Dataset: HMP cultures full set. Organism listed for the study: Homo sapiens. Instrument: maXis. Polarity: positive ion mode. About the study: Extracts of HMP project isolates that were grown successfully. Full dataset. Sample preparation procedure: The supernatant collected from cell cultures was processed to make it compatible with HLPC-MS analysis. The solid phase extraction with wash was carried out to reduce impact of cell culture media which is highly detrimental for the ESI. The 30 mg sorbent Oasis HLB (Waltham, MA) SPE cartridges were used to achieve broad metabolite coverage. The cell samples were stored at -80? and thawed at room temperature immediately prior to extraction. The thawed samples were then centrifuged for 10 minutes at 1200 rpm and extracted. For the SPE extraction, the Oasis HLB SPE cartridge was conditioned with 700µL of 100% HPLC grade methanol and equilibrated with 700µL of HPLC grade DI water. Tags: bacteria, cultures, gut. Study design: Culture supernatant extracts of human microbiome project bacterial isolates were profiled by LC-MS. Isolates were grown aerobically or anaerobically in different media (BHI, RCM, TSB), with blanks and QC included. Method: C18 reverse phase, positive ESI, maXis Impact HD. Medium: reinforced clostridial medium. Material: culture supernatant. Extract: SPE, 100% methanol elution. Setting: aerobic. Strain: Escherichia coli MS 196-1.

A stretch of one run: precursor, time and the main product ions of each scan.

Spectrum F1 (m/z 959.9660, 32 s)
peak|m/z|height
1|957.9903|100
2|959.9735|40
3|380.3614|22
4|250.8989|18
5|787.2635|15
6|430.0900|14
7|312.8995|14
8|507.6524|14
9|734.2078|14
10|182.9630|13
11|789.9910|12
12|433.9315|12
13|921.9907|12
14|940.9548|12
15|228.9216|10
16|300.0708|10
17|357.0628|10
18|417.0374|10
19|810.9680|10
20|264.8128|10
21|360.0286|10
22|406.9526|9
23|494.9078|9
24|790.9670|9
25|914.7826|9
26|382.2856|9
27|786.6844|9
28|825.9616|9

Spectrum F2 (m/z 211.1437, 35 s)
peak|m/z|height
1|211.1474|100
2|98.0590|11
3|183.1492|9
4|147.9893|8
5|125.9845|8
6|184.1578|8
7|131.9289|8
8|200.0172|8
9|190.9579|7
10|201.0152|6
11|84.0832|6
12|86.0943|6
13|145.9151|5
14|150.1216|5
15|153.0629|5
16|140.1371|4
17|170.0107|4

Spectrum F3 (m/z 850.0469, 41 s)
peak|m/z|height
1|808.0009|100
2|808.9963|19
3|675.9827|15
4|850.0526|8
5|471.9639|5
6|228.9221|5
7|245.9318|4
8|602.7941|4
9|256.9694|4
10|247.9300|4
11|283.0139|4
12|795.6585|3
13|227.9100|3
14|516.9107|3
15|391.9329|3
16|346.9908|3

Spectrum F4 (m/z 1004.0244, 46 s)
peak|m/z|height
1|943.9947|100
2|944.9990|27
3|295.9724|10
4|501.3484|10
5|657.9293|9
6|473.4603|8
7|545.0035|8
8|789.9958|8
9|86.0955|8
10|559.2375|7
11|617.2092|7
12|671.7236|7
13|688.2849|7
14|922.0534|7
15|548.0170|6
16|555.5115|6
17|677.9813|6
18|597.8318|6
19|922.1335|6
20|84.9605|6
21|132.9963|6
22|642.3464|6
23|658.8100|6
24|761.8726|6
25|491.8912|5
26|946.0239|5
27|416.8539|5
28|544.5029|5

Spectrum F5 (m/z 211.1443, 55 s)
peak|m/z|height
1|211.1458|100
2|86.0936|11
3|98.0629|10
4|183.1504|7
5|185.1644|7
6|86.9555|4
7|167.0058|3
8|84.9608|3
9|114.0891|3
10|154.0877|3
11|143.9942|3
12|115.0930|3
13|164.0613|3
14|125.9860|3
15|102.9658|3
16|184.1575|3
17|127.0851|3
18|138.1276|2
19|178.9974|2
20|158.9711|2
21|155.1515|1

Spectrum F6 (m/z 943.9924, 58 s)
peak|m/z|height
1|943.9921|100
2|565.9420|4
3|922.0073|3
4|941.4518|3
5|437.0217|3
6|940.9889|3
7|421.7840|3
8|545.9414|3
9|559.8662|3
10|584.8066|3
11|118.9668|2
12|350.9018|2
13|528.7297|2
14|563.9730|2
15|789.9856|2
16|294.9513|2
17|589.3682|2
18|680.9893|2
19|754.4471|2
20|921.9576|2
21|211.0553|2
22|374.8869|2
23|464.7579|2
24|484.9275|2
25|798.5872|2
26|464.0440|2
27|509.8406|2
28|628.3973|2

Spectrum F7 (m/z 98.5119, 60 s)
peak|m/z|height
1|87.0031|100
2|88.0040|14
3|77.9996|12
4|96.0107|11

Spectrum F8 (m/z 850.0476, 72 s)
peak|m/z|height
1|808.0028|100
2|245.9352|13
3|850.0496|11
4|809.0025|11
5|319.9319|9
6|471.9691|7
7|693.9977|6
8|563.9710|5
9|675.9703|5
10|679.2849|4
11|227.9330|4
12|266.9281|4
13|543.9534|4
14|212.9116|4
15|808.1960|4
16|583.9865|4
17|246.9021|4
18|327.9840|4
19|237.9505|3
20|225.9381|3
21|246.9261|3
22|464.9797|3
23|247.9313|3
24|337.9492|3

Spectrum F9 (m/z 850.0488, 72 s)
peak|m/z|height
1|807.9975|100
2|809.0038|18
3|675.9903|12
4|212.9177|10
5|563.9718|8
6|245.9379|7
7|299.9254|7
8|227.9396|6
9|250.9142|6
10|243.9450|6
11|429.9557|6
12|655.9725|6
13|810.0015|6
14|676.9700|5
15|248.9176|5
16|544.9642|5
17|355.0690|4
18|230.9324|4
19|543.9615|4
20|602.8666|4
21|809.0782|4
22|175.9854|4
23|283.0581|4
24|440.8738|4
25|315.9625|4
26|440.9792|4
27|185.9468|3
28|228.9194|3

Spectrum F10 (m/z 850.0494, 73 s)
peak|m/z|height
1|808.0016|100
2|809.0007|32
3|850.0544|21
4|675.9730|14
5|245.9327|10
6|175.9873|6
7|810.0176|6
8|807.8240|6
9|228.9112|5
10|236.9630|5
11|460.9904|5
12|248.9162|4
13|358.3959|4
14|243.9331|4
15|246.9221|4
16|544.9697|4
17|635.9978|4
18|288.8942|3
19|359.9528|3
20|553.9745|3

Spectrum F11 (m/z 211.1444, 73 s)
peak|m/z|height
1|211.1460|100
2|154.0696|15
3|114.0915|15
4|86.0918|9
5|127.0897|9
6|183.1516|9
7|138.1255|8
8|98.0592|5
9|149.9327|5
10|188.0284|5
11|125.9821|5
12|175.1448|5
13|74.9327|4
14|167.1595|4
15|141.0613|4
16|167.1421|4
17|183.9046|4
18|184.1026|4
19|186.9627|4
20|183.1781|3
21|175.9171|2

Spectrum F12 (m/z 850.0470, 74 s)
peak|m/z|height
1|808.0004|100
2|850.0464|13
3|808.9991|12
4|245.9368|12
5|675.9847|7
6|299.9217|4
7|175.9875|4
8|227.9220|4
9|225.9274|4
10|431.9518|4
11|371.0981|4
12|471.9503|4
13|239.9262|3
14|793.4661|3

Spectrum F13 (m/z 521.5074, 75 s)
peak|m/z|height
1|498.4898|100
2|442.4817|40
3|507.4845|28
4|499.0006|25
5|458.7894|18
6|246.9611|16
7|248.9153|16
8|433.4679|15
9|446.4968|15
10|364.2430|14
11|429.0905|14
12|246.9184|13
13|489.4871|13
14|489.9852|13
15|443.4826|12
16|500.0065|12
17|386.9909|12
18|308.1158|11
19|332.8517|11
20|429.8048|11
21|489.6992|11
22|254.8296|10
23|496.9539|10
24|255.8416|10
25|433.6562|10
26|484.2094|10
27|499.4999|10
28|395.2156|9

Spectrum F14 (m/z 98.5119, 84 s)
peak|m/z|height
1|87.0048|100
2|77.9994|32
3|96.0080|15
4|88.0045|11
5|97.0033|6
6|82.9962|4
7|86.0008|4
8|95.0132|3

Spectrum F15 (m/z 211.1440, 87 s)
peak|m/z|height
1|211.1464|100
2|86.0940|22
3|84.9603|12
4|114.0903|8
5|98.0580|7
6|169.9435|6
7|124.0351|6
8|175.0998|5
9|98.9913|5
10|164.0230|5
11|167.1302|4
12|183.1416|4
13|100.0367|4
14|132.0660|4
15|138.1255|4
16|201.0027|4
17|99.0643|3
18|155.1537|3
19|125.0696|3
20|154.0700|3
21|113.0700|3

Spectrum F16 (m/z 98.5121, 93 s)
peak|m/z|height
1|87.0054|100
2|77.9957|12
3|85.0057|11
4|95.0096|8
5|88.9524|6

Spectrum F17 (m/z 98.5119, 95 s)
peak|m/z|height
1|87.0044|100
2|77.9974|24
3|96.0061|24
4|82.9971|15
5|95.0110|15
6|90.9501|12

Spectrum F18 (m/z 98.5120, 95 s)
peak|m/z|height
1|87.0047|100
2|96.0091|16
3|87.1011|12
4|86.0104|9
5|88.0185|9
6|77.9978|7

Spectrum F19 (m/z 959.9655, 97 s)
peak|m/z|height
1|957.9863|100
2|670.9742|17
3|940.9769|17
4|825.9874|16
5|923.0057|16
6|941.9921|14
7|86.0589|14
8|149.0179|14
9|184.9075|14
10|672.1877|13
11|922.0745|13
12|175.9743|12
13|545.8603|12
14|439.9900|11
15|545.9614|11
16|770.0401|11
17|108.0410|11
18|415.0034|11
19|950.0247|11
20|545.9324|10
21|145.9983|10
22|183.9506|10
23|430.0847|9
24|501.9661|9
25|775.9794|9
26|701.0400|9
27|808.0155|9
28|228.9053|8

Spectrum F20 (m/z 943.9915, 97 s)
peak|m/z|height
1|943.9927|100
2|300.9481|8
3|349.8913|6
4|516.7009|6
5|794.8891|6
6|370.2126|6
7|201.8796|5
8|336.8463|5
9|877.0707|5
10|393.8950|4
11|574.4310|4
12|498.4905|4
13|753.1656|4
14|917.6832|4
15|935.5771|4
16|940.9896|4
17|422.8707|4
18|522.7493|4
19|886.6287|4
20|411.8043|3
21|634.8640|3
22|479.9507|3
23|550.7565|3
24|593.7783|3
25|634.3933|3
26|789.9829|3
27|941.4502|3
28|320.9129|3

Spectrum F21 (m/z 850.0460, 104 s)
peak|m/z|height
1|808.0002|100
2|809.0015|20
3|245.9299|19
4|675.9765|18
5|655.9727|7
6|227.9237|7
7|165.0636|7
8|291.9347|6
9|359.9478|6
10|246.9243|6
11|317.9397|6
12|676.9966|6
13|212.9211|5
14|257.9382|5
15|324.3724|5
16|285.0222|5
17|247.9321|5
18|563.9662|5
19|250.9123|4
20|412.0040|4
21|234.9700|4
22|412.9376|4
23|153.9865|4
24|171.9987|4
25|215.9734|4
26|391.9356|4
27|809.0542|4
28|175.9949|4

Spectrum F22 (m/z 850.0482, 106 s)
peak|m/z|height
1|807.9993|100
2|809.0062|15
3|675.9865|12
4|850.0414|11
5|319.9264|7
6|228.9153|6
7|245.9397|6
8|317.9429|6
9|471.9743|5
10|230.9347|5
11|655.9807|5
12|810.0058|5
13|607.9952|4
14|227.9131|4
15|563.9611|4
16|322.0652|4
17|669.8009|4
18|693.9941|4
19|146.9117|3
20|402.9902|3
21|203.0735|3
22|208.9178|3
23|695.9841|3
24|227.9471|3

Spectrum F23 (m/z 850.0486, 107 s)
peak|m/z|height
1|807.9992|100
2|850.0455|25
3|809.0118|23
4|675.9823|12
5|431.9526|7
6|245.9376|6
7|345.0206|5
8|810.9775|5
9|236.9527|5
10|248.9131|4
11|225.9386|4
12|808.1039|4
13|226.9115|4
14|227.9195|4
15|632.4656|4
16|346.8960|4
17|810.0157|4
18|451.9525|4
19|560.7822|4
20|627.3257|4
21|708.0801|4
22|256.0173|3
23|287.9356|3
24|317.9337|3
25|713.9099|3
26|360.9189|3
27|367.8705|3
28|636.9846|3

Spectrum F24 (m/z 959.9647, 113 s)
peak|m/z|height
1|957.9946|100
2|959.9633|18
3|355.0717|16
4|453.9663|16
5|510.5149|16
6|714.7330|16
7|320.8606|14
8|401.4122|14
9|498.4811|14
10|580.0099|14
11|321.9324|13
12|325.9443|13
13|129.9389|12
14|503.1048|12
15|341.0188|12
16|359.0487|12
17|579.3676|12
18|587.7495|11
19|247.9350|11
20|381.9691|11
21|451.8656|11
22|455.9200|11
23|632.8353|11
24|656.0318|11
25|753.4369|11
26|762.3061|11
27|269.9396|10
28|410.9942|10

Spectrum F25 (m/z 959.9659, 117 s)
peak|m/z|height
1|957.9948|100
2|940.9870|29
3|941.4993|19
4|317.9368|18
5|528.8030|18
6|825.9802|18
7|601.9574|17
8|225.9320|16
9|239.0938|15
10|253.1286|15
11|231.0834|15
12|686.7816|15
13|468.9027|14
14|806.3846|14
15|426.3431|13
16|574.7986|13
17|657.8124|13
18|232.9170|12
19|387.9236|12
20|149.0309|11
21|464.8352|11
22|623.7806|11
23|355.9138|11
24|355.0744|10
25|394.9038|10
26|941.5839|10
27|282.9854|10
28|345.9767|10

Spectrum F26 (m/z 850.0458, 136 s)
peak|m/z|height
1|807.9993|100
2|809.0001|17
3|675.9755|13
4|228.9128|10
5|850.0424|10
6|655.9763|9
7|810.0131|8
8|185.9489|8
9|543.9686|7
10|248.9150|7
11|695.9927|7
12|294.9250|6
13|175.9856|6
14|200.9284|6
15|563.9613|6
16|678.9559|5
17|151.0236|5
18|500.9997|5
19|330.9554|5
20|677.1978|5
21|217.9180|5
22|810.3270|5
23|131.9586|4
24|171.0095|4
25|250.9170|4
26|359.9417|4
27|244.9284|4
28|254.9769|4

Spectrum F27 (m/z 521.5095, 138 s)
peak|m/z|height
1|498.4901|100
2|507.4971|68
3|442.4807|47
4|451.4930|45
5|498.9687|19
6|321.9256|17
7|432.4741|16
8|377.7790|15
9|499.4970|15
10|299.0599|14
11|404.4940|13
12|503.0636|13
13|455.9538|12
14|248.9994|12
15|353.1478|12
16|432.9240|12
17|451.9870|12
18|369.2452|11
19|175.1078|11
20|418.0430|11
21|257.0796|10
22|429.0504|10
23|245.9331|10
24|397.0037|10
25|466.2711|10
26|499.1798|10
27|503.3349|10
28|136.0275|9

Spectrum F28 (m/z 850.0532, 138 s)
peak|m/z|height
1|808.0008|100
2|809.0063|13
3|227.9174|11
4|675.9871|9
5|808.0695|8
6|245.9353|8
7|232.9181|7
8|175.9899|6
9|431.9449|5
10|248.9232|5
11|583.9607|5
12|319.9328|5
13|338.9603|5
14|284.2924|4
15|312.0168|4
16|337.2076|4
17|205.9292|4
18|810.0053|4
19|268.9871|4
20|281.8144|4
21|112.0388|3
22|164.9582|3
23|276.9836|3
24|521.3413|3
25|153.9862|3
26|352.8040|3
27|111.9733|3
28|149.9436|3

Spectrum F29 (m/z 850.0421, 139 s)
peak|m/z|height
1|807.9974|100
2|809.0032|16
3|675.9755|16
4|850.0453|15
5|225.9251|6
6|676.9944|6
7|245.9356|6
8|236.9637|6
9|241.9480|5
10|319.9340|5
11|563.9708|5
12|119.0329|4
13|328.3199|4
14|299.9266|4
15|633.3943|4
16|228.9145|4
17|349.9736|4
18|181.0962|4
19|543.9662|4
20|603.5788|3
21|407.9287|3
22|513.9566|3
23|249.8693|3
24|254.9693|3
25|256.9725|3
26|363.0738|3
27|451.9518|3
28|706.5014|3

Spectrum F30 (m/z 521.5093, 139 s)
peak|m/z|height
1|442.4926|100
2|498.4990|58
3|451.4919|31
4|395.4813|31
5|454.9810|22
6|489.4768|19
7|428.9497|18
8|498.9961|18
9|507.4950|17
10|386.4709|17
11|229.9241|15
12|518.2365|15
13|256.9615|14
14|317.0134|14
15|430.9532|14
16|248.9145|14
17|451.9543|14
18|503.1138|14
19|444.9546|12
20|433.9899|12
21|433.4889|12
22|496.0879|12
23|240.9570|11
24|459.4814|11
25|321.9520|10
26|325.1428|9
27|396.0763|9
28|423.4515|9

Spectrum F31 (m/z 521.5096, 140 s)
peak|m/z|height
1|498.4915|100
2|451.4908|74
3|442.4889|41
4|507.4899|32
5|445.5101|13
6|519.1151|13
7|498.9951|12
8|224.0664|11
9|339.2895|10
10|229.9187|10
11|232.9032|10
12|307.0427|10
13|433.9473|10
14|508.0054|10
15|150.9718|9
16|301.1157|9
17|433.9720|9
18|168.9791|9
19|221.0403|9
20|247.9278|9
21|267.0893|9
22|197.0099|9
23|228.9047|9
24|248.9150|9
25|347.9986|9
26|479.0519|9
27|411.9446|8
28|446.8539|8

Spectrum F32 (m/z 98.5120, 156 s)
peak|m/z|height
1|87.0045|100
2|96.0079|30
3|78.0075|12
4|86.0062|10
5|88.0007|4

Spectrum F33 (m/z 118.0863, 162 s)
peak|m/z|height
1|118.0860|100
2|86.0218|13

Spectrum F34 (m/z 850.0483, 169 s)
peak|m/z|height
1|808.0018|100
2|809.0021|11
3|227.9251|10
4|248.9181|10
5|563.9647|9
6|245.9389|8
7|269.9307|6
8|210.9172|5
9|471.9467|5
10|675.9848|5
11|173.9923|5
12|543.9572|5
13|808.9490|5
14|584.9543|5
15|543.9305|5
16|808.0956|5
17|337.9410|4
18|460.9819|4
19|321.9469|4
20|462.9801|4
21|319.9325|4
22|638.9175|4
23|217.9962|4
24|225.9067|3
25|320.9376|3
26|431.9102|3
27|222.9667|3
28|226.1483|3

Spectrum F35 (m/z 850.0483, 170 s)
peak|m/z|height
1|807.9994|100
2|245.9379|15
3|696.0084|14
4|299.9279|10
5|850.0498|9
6|248.9167|8
7|675.9785|8
8|451.9691|8
9|809.0086|8
10|256.9650|7
11|620.4273|7
12|210.9122|7
13|227.9318|7
14|225.0648|7
15|243.9401|7
16|209.0181|6
17|246.9203|6
18|268.9342|6
19|175.9800|6
20|212.9151|6
21|308.8629|6
22|359.9256|6
23|683.3353|6
24|318.8994|6
25|746.0748|6
26|808.2313|6
27|155.9809|5
28|129.0610|5

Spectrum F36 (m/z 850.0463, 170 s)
peak|m/z|height
1|807.9994|100
2|809.0150|35
3|675.9832|23
4|246.9208|20
5|850.0484|20
6|175.9836|17
7|299.0633|17
8|257.0658|14
9|392.8906|12
10|412.9210|11
11|534.6814|11
12|656.0543|11
13|340.9179|11
14|431.9453|10
15|230.9260|10
16|355.0300|10
17|460.9832|10
18|243.9278|9
19|280.7847|9
20|345.8922|9
21|390.0016|9
22|474.9629|9
23|641.0683|9
24|801.4729|9
25|210.9281|9
26|210.9574|9
27|809.9828|9
28|178.9030|8

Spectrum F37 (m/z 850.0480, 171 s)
peak|m/z|height
1|808.0029|100
2|809.0007|17
3|675.9876|13
4|850.0497|12
5|676.9569|10
6|563.9860|8
7|809.0384|7
8|236.9725|6
9|228.9011|6
10|319.9328|5
11|619.8646|5
12|243.9392|4
13|807.5167|4
14|298.9303|4
15|449.3996|4
16|769.1654|4
17|490.6655|4
18|784.4153|4
19|478.9633|4
20|152.0384|4
21|175.9893|4
22|211.1381|4
23|182.9691|3
24|342.0173|3
25|422.8440|3
26|248.9208|3
27|290.9175|3
28|291.8461|3

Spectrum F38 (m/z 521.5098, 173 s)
peak|m/z|height
1|498.4892|100
2|442.4873|77
3|507.4929|64
4|451.4952|58
5|443.0014|24
6|433.5170|23
7|489.4912|22
8|509.9825|20
9|443.4926|18
10|498.9878|17
11|489.9971|16
12|376.4220|16
13|433.9360|16
14|95.0105|15
15|302.0473|15
16|336.0906|15
17|404.4528|15
18|453.9532|15
19|155.9884|14
20|255.0711|14
21|433.9820|14
22|498.7724|13
23|454.9243|13
24|507.6969|13
25|256.9642|12
26|444.9905|12
27|342.9632|12
28|150.9664|11

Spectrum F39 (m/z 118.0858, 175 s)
peak|m/z|height
1|118.0878|100
2|114.4824|7

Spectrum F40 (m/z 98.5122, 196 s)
peak|m/z|height
1|87.0045|100
2|77.9992|18
3|96.0110|12
4|88.9968|10
5|95.0087|10
6|96.9191|8

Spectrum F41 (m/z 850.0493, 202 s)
peak|m/z|height
1|807.9998|100
2|245.9355|33
3|809.0110|17
4|850.0467|16
5|319.9306|15
6|675.9689|13
7|227.9283|12
8|563.9666|7
9|233.9172|7
10|248.9096|6
11|198.1191|6
12|228.9292|6
13|247.9318|6
14|693.9474|6
15|524.1168|5
16|694.0013|5
17|810.0320|5
18|165.9622|5
19|229.9489|5
20|467.9397|5
21|572.7321|5
22|225.9268|5
23|173.9721|5
24|382.9946|5
25|543.9536|5
26|676.9811|5
27|327.3879|5
28|431.9505|5

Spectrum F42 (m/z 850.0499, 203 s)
peak|m/z|height
1|808.0006|100
2|809.0069|29
3|675.9786|23
4|245.9360|23
5|246.9206|18
6|243.9358|11
7|563.9634|10
8|850.0398|7
9|183.9537|7
10|319.9290|7
11|441.8483|6
12|248.9159|6
13|155.0805|6
14|416.8309|5
15|258.9645|5
16|315.8780|5
17|228.9287|5
18|317.9421|5
19|597.9558|5
20|759.8680|5
21|166.9493|5
22|175.9938|5
23|308.1629|5
24|254.9757|5
25|451.9589|5
26|544.9595|5
27|142.9292|4
28|198.9547|4

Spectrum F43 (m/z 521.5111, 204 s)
peak|m/z|height
1|442.4831|100
2|498.4953|74
3|507.4987|60
4|451.4963|55
5|395.4806|35
6|451.9694|28
7|167.0543|22
8|386.9770|21
9|499.5050|19
10|225.9354|19
11|518.9994|18
12|247.9248|16
13|443.4864|16
14|264.9396|15
15|177.0296|14
16|245.0813|14
17|500.4950|14
18|507.9972|14
19|150.9691|13
20|249.8460|13
21|391.0759|13
22|155.9743|13
23|351.3942|13
24|390.4449|13
25|417.7795|13
26|454.9503|13
27|171.0049|12
28|265.9751|12

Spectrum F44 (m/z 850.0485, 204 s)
peak|m/z|height
1|807.9995|100
2|245.9359|21
3|809.0074|16
4|248.9145|10
5|359.9433|10
6|563.9623|10
7|212.9204|9
8|655.9763|9
9|850.0398|8
10|675.9670|8
11|227.9265|7
12|808.9634|7
13|247.9388|7
14|254.9516|6
15|214.9650|6
16|139.9787|6
17|185.9419|6
18|234.9746|6
19|585.0631|6
20|691.9196|6
21|195.9919|5
22|765.9627|5
23|229.9006|5
24|379.9292|5
25|228.9139|5
26|267.0427|5
27|714.5557|5
28|155.9807|5

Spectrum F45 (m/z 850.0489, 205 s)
peak|m/z|height
1|807.9995|100
2|245.9346|20
3|675.9779|19
4|850.0477|13
5|563.9534|11
6|175.9879|9
7|281.0294|9
8|164.9574|8
9|228.9151|8
10|807.8901|7
11|248.9112|6
12|543.9764|6
13|808.9920|6
14|227.9088|6
15|372.7600|6
16|255.8364|6
17|693.9958|6
18|372.7952|6
19|560.9788|6
20|270.9229|5
21|303.1200|5
22|230.9262|5
23|523.9482|5
24|544.9655|5
25|454.9507|5
26|205.9327|5
27|225.9269|5
28|372.9912|5

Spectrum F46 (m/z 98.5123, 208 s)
peak|m/z|height
1|87.0034|100
2|77.9999|24
3|96.0068|4

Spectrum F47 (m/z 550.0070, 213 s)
peak|m/z|height
1|115.9598|100
2|133.9709|62
3|470.9858|26
4|526.9877|25
5|530.2428|24
6|229.9247|22
7|441.4789|22
8|155.9838|21
9|385.0004|20
10|163.0291|19
11|113.9646|18
12|297.0733|18
13|471.4942|17
14|312.7525|16
15|341.9344|16
16|379.0595|15
17|483.9756|15
18|528.9888|15
19|548.4973|14
20|293.1956|14
21|464.4406|14
22|143.9048|13
23|384.9577|13
24|484.9271|13
25|528.0137|13
26|538.9985|13
27|175.9889|12
28|243.9396|12

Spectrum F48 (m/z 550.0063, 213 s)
peak|m/z|height
1|115.9605|100
2|133.9728|53
3|526.9831|27
4|541.0119|24
5|440.4556|23
6|526.5030|18
7|519.4947|17
8|133.0123|16
9|247.9370|16
10|385.7607|15
11|113.9655|15
12|183.0649|14
13|338.8553|14
14|184.9456|14
15|304.9494|14
16|153.9862|13
17|216.1036|13
18|471.9866|13
19|480.9736|13
20|505.0254|13
21|359.0352|13
22|339.8436|13
23|515.4580|12
24|212.9177|12
25|321.9279|12
26|432.9088|12
27|415.1989|11
28|509.9977|11

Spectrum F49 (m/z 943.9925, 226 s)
peak|m/z|height
1|943.9938|100
2|311.7604|16
3|589.7162|12
4|702.2596|12
5|737.9029|11
6|939.2668|10
7|410.1370|10
8|252.9145|9
9|772.0413|9
10|630.9006|8
11|667.7432|8
12|708.3253|8
13|381.1940|8
14|765.3829|8
15|265.1086|8
16|306.9669|8
17|561.4932|8
18|662.8933|8
19|708.0129|8
20|233.1261|7
21|227.9059|7
22|490.8588|7
23|584.1862|7
24|843.1434|7
25|548.7076|7
26|689.0858|7
27|736.8724|7
28|261.0556|6

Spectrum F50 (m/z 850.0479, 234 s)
peak|m/z|height
1|808.0003|100
2|675.9720|24
3|809.0057|14
4|248.9191|9
5|247.9312|7
6|243.9371|7
7|246.9133|6
8|451.9480|6
9|299.9246|6
10|214.9397|6
11|228.9134|6
12|167.9371|5
13|244.9142|5
14|280.0186|5
15|370.7432|5
16|153.9820|5
17|206.0349|5
18|850.0516|5
19|185.9507|5
20|256.9808|5
21|543.9614|5
22|175.9895|4
23|459.3825|4
24|563.9711|4
25|180.9714|4
26|216.9525|4
27|227.9057|4
28|584.9789|4

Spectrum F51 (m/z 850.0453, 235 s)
peak|m/z|height
1|807.9984|100
2|809.0112|21
3|248.9160|14
4|297.9323|11
5|245.9676|10
6|655.9740|10
7|319.9302|8
8|411.9365|8
9|625.0377|8
10|850.0529|8
11|544.9425|8
12|675.9998|8
13|193.1046|6
14|183.0121|6
15|246.9170|6
16|272.8748|6
17|429.7366|6
18|211.1473|6
19|256.8896|5
20|247.9450|5
21|359.9471|5
22|810.0081|5
23|299.9250|5
24|441.0140|5
25|95.0109|5
26|451.9538|5
27|565.0201|5
28|808.0936|5
